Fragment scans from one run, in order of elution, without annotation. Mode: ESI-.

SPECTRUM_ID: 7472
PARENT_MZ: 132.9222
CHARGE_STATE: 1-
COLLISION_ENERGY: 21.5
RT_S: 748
m/z|Int.
100.932|6
115.919|100
116.919|5
132.922|18

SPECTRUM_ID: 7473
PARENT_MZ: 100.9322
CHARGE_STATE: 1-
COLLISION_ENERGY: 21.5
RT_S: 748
m/z|Int.
57.033|1
71.052|1
100.932|100

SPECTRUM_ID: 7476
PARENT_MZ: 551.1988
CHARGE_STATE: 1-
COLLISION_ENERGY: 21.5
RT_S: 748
m/z|Int.
68.994|10
112.984|100
269.716|3
284.905|4
288.274|3

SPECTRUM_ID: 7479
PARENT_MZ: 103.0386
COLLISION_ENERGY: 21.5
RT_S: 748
m/z|Int.
57.033|100
59.012|10
59.049|16
100.924|13
103.039|47

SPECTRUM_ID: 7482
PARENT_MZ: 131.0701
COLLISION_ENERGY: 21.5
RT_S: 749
m/z|Int.
50.904|9
59.012|9
69.967|100
70.070|9
85.064|32
87.044|83
99.924|28
113.023|17
113.925|60
131.070|57

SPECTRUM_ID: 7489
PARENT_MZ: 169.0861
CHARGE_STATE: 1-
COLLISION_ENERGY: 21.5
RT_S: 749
m/z|Int.
52.985|3
71.049|15
97.064|6
125.060|6
125.096|100
141.091|4
169.086|46

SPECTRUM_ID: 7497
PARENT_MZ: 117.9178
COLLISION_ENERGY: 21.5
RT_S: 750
m/z|Int.
99.924|100
100.924|16
101.923|5
104.023|3
117.918|41

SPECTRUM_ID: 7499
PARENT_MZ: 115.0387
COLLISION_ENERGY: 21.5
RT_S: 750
m/z|Int.
51.015|5
68.994|38
97.930|13
98.023|7
99.924|100
104.887|5
115.039|9

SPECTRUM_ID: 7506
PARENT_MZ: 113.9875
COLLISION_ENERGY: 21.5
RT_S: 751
m/z|Int.
56.051|5
68.994|100
69.998|85
70.028|6
97.930|12
113.988|16

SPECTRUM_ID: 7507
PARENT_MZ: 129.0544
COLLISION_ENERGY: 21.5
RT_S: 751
m/z|Int.
84.983|32
85.028|100
129.054|46

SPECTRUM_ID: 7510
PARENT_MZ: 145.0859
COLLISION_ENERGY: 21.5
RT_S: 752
m/z|Int.
83.049|17
99.080|7
99.925|4
100.932|37
101.059|15
101.933|3
115.919|100
116.919|8
116.927|5
145.086|15

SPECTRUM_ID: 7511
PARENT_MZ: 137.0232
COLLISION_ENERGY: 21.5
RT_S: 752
m/z|Int.
61.921|18
93.033|93
137.023|100

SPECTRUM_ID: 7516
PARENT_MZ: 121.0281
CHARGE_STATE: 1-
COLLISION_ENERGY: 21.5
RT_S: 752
m/z|Int.
70.939|10
70.943|7
94.028|7
121.028|100

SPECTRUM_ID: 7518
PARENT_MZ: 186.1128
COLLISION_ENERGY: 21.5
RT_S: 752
m/z|Int.
125.096|68
142.095|3
142.897|5
158.892|9
186.113|100

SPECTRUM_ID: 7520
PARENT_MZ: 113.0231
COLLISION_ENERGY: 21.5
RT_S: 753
m/z|Int.
68.994|100

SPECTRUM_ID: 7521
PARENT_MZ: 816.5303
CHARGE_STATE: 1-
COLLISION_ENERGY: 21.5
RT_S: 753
m/z|Int.
82.909|4
219.218|8
236.731|4
279.233|100
401.260|5
504.310|5
766.540|95

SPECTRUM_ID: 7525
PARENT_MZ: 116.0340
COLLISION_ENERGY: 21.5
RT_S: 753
m/z|Int.
73.028|7
98.023|5
99.924|100
100.924|4

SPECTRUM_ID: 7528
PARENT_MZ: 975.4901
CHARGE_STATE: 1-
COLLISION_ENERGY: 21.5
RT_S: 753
m/z|Int.
83.881|3
90.932|13
91.930|9
103.930|6
105.945|5
146.922|32
147.920|25
148.917|4
149.936|98
192.928|31
193.926|100
219.132|7
408.869|4
627.723|4
685.487|4
937.274|4

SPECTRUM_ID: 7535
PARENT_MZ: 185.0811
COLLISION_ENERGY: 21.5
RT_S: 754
m/z|Int.
52.004|5
123.080|13
125.096|23
140.899|21
141.091|100
156.894|40
185.081|59

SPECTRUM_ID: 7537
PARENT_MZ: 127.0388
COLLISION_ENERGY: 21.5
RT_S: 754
m/z|Int.
70.095|100
83.049|37
127.038|17

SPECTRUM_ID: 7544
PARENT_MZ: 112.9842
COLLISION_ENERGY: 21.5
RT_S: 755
m/z|Int.
68.994|100
112.984|9

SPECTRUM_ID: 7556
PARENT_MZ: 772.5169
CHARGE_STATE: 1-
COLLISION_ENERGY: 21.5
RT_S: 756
m/z|Int.
71.085|7
71.091|8
71.094|6
79.872|3
89.023|10
101.023|7
119.034|9
179.055|6
208.058|3
211.068|3
241.217|29
259.037|3
279.233|100
281.860|3
452.130|3
510.286|5
546.491|10
564.504|8
590.498|4
726.556|63
772.513|76

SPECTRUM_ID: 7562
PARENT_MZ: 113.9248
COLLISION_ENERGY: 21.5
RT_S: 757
m/z|Int.
68.994|83
69.998|81
74.889|6
77.986|5
97.930|16
113.925|100

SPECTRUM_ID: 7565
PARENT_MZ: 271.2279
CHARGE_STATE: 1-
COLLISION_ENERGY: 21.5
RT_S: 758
m/z|Int.
64.993|3
271.228|100

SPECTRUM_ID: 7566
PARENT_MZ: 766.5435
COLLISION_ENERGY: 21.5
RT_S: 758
m/z|Int.
279.233|100
504.310|6
766.539|25

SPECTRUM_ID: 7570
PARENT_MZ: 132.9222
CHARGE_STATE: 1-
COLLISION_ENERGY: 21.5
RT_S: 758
m/z|Int.
71.086|4
100.932|6
115.919|100
132.922|18

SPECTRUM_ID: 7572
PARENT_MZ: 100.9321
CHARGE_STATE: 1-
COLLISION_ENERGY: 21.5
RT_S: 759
m/z|Int.
53.910|2
63.011|2
83.958|2
100.932|100

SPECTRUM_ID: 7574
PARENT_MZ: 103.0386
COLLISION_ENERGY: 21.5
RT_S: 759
m/z|Int.
57.033|100
59.049|25
103.038|51

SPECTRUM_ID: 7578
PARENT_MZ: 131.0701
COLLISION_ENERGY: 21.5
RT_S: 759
m/z|Int.
85.064|39
87.044|100
113.925|73
131.070|83

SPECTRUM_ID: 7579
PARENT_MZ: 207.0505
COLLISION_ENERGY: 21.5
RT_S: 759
m/z|Int.
71.083|52
71.088|69
71.091|31
95.041|23
161.045|58
162.893|28
162.982|100
174.860|24
176.787|23
183.891|24

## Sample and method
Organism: Solanum lycopersicum
Acquired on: Thermo Q Exactive Plus Orbitrap
Strain: Moneymaker
Method: C30 reversed phase, negative mode
Extract: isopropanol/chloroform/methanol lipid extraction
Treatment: control (no waterlogging)
Material: roots
This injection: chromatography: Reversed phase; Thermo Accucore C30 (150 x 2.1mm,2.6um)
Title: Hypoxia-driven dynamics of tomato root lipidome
